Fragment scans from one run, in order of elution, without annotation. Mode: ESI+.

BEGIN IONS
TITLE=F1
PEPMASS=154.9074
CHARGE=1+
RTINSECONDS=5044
71.0386 7
80.9101 8
88.9284 8
92.9663 24
102.9826 6
109.9942 15
110.1118 6
110.9556 5
112.0758 49
112.9771 22
119.9682 8
119.9753 30
119.9954 100
120.0236 50
120.9647 9
130.9876 24
131.9911 10
136.0057 16
137.1074 9
137.9933 6
138.1160 7
140.9833 43
141.9868 16
150.9924 6
END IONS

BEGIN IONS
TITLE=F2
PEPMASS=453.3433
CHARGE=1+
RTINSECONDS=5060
209.1649 18
210.1682 4
226.1914 6
336.2280 11
337.2313 6
435.3331 45
436.3365 100
END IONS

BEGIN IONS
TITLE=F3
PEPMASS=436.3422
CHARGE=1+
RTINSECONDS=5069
119.9953 7
120.0236 14
128.0431 6
190.8691 5
209.1644 18
210.1488 14
210.1681 15
211.1248 6
213.8401 5
226.1914 40
227.1949 30
235.2131 5
237.0747 5
243.0645 9
254.2492 5
278.1955 5
278.8602 5
321.0601 6
336.2281 58
337.2316 100
337.9717 8
368.2958 5
370.1674 5
391.2841 44
394.1508 5
407.8651 6
418.3258 54
431.7690 5
END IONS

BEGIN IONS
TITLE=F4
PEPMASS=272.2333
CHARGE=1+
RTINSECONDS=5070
119.9953 4
120.0232 6
215.0687 12
226.9276 5
229.0958 100
255.1702 11
257.0795 16
END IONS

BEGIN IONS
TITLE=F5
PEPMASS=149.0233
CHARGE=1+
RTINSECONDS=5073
66.9017 6
83.9002 6
92.9754 17
101.0750 6
101.1265 6
103.9676 8
107.9863 6
111.1494 7
116.9754 11
118.9912 100
119.9956 9
120.0239 15
133.1502 6
136.0053 11
142.9912 13
145.0070 15
END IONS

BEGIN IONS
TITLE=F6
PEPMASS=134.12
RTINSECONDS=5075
57.0782 4
69.1034 5
71.0382 4
72.0807 33
86.0718 4
98.0561 5
106.0079 9
109.0373 5
116.1070 100
119.9956 10
120.0236 9
123.1261 5
126.0433 12
END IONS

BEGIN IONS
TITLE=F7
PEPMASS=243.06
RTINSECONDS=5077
169.0270 42
181.9299 6
187.0376 100
196.9535 25
197.0331 34
197.0583 74
197.9613 8
215.0690 11
224.9934 11
225.0645 96
225.9774 20
227.9357 6
238.9725 6
END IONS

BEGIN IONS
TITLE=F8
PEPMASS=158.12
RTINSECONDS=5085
96.9609 10
106.9918 13
113.0598 9
114.0913 38
116.9764 8
140.1070 100
END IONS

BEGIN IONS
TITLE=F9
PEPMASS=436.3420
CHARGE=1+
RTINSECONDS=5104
110.0142 5
206.1776 8
209.1646 14
210.1684 7
211.1522 9
226.1916 25
227.1951 23
280.1116 7
294.2310 6
305.7714 6
335.8965 6
336.2278 48
337.2312 100
391.2843 73
397.9040 6
403.2233 7
418.3266 37
END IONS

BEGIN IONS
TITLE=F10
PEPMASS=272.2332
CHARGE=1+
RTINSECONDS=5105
77.9068 4
79.0911 5
82.9601 5
109.8431 4
120.0235 9
123.8926 4
136.0056 5
189.0594 4
199.9333 4
215.0684 9
218.9538 4
226.9283 14
229.0958 100
236.8512 5
254.8656 4
254.9311 11
255.1700 19
257.0793 15
END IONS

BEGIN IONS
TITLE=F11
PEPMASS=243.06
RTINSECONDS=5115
169.0270 41
181.9300 18
187.0376 100
196.9535 61
197.0331 32
197.0583 74
197.9614 13
198.9692 7
214.9640 8
215.0689 10
224.9933 16
225.0645 91
225.9774 23
226.1437 5
227.9355 18
238.9725 6
END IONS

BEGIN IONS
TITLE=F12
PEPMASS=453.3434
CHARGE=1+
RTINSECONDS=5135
209.1649 21
210.1489 4
210.1682 4
226.1915 6
336.2280 12
337.2315 5
435.3332 53
436.3365 100
END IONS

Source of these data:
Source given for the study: environmental samples
Instrument: LTQ Orbitrap Velos Pro
Preparation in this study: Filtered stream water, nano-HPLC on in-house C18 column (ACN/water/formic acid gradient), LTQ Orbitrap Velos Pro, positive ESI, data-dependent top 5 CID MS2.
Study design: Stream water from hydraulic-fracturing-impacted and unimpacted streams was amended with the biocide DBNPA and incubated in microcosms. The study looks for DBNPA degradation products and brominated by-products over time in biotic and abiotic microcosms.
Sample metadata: health: hydraulic fracturing unimpacted; time: day 7; setting: East Elk stream; treatment: DBNPA biocide; microcosm type: abiotic; material: stream water
Dataset: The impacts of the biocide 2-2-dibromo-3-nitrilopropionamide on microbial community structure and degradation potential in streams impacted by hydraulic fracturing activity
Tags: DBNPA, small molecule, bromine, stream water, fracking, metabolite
